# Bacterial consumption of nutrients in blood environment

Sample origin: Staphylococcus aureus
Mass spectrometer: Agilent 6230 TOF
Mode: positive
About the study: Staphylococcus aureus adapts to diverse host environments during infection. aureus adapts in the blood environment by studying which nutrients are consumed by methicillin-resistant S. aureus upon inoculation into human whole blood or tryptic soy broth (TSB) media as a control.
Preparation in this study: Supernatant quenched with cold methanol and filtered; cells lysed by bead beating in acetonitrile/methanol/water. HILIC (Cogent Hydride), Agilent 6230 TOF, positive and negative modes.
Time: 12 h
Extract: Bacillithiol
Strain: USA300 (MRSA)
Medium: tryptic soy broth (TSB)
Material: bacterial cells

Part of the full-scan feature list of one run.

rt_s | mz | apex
324 | 226.221 | 1.4e4
324 | 165.058 | 1.3e4
324 | 269.108 | 1.1e4
324 | 211.115 | 1.1e4
324 | 588.456 | 1.1e4
324 | 792.605 | 1.0e4
324 | 418.259 | 9.1e3
324 | 394.244 | 8.0e3
324 | 184.173 | 7.8e3
324 | 411.198 | 6.3e3
325 | 362.261 | 1.4e4
325 | 296.150 | 6.8e3
326 | 206.143 | 2.0e4
326 | 204.176 | 1.5e4
326 | 481.247 | 1.4e4
326 | 327.215 | 1.3e4
326 | 322.191 | 1.2e4
326 | 745.345 | 1.1e4
326 | 162.148 | 9.5e3
326 | 462.221 | 8.6e3
327 | 794.550 | 3.8e4
327 | 480.238 | 3.6e4
327 | 590.404 | 3.5e4
327 | 532.017 | 3.4e4
327 | 492.270 | 3.2e4
327 | 219.041 | 2.8e4
327 | 598.328 | 2.5e4
327 | 553.999 | 2.4e4
327 | 498.251 | 2.3e4
327 | 370.219 | 2.2e4
327 | 646.510 | 2.1e4
327 | 537.541 | 2.0e4
327 | 220.159 | 1.9e4
327 | 236.056 | 1.7e4
327 | 709.016 | 1.7e4
327 | 218.215 | 1.7e4
327 | 515.448 | 1.6e4
327 | 214.159 | 1.6e4
327 | 544.318 | 1.1e4
327 | 620.303 | 9.9e3
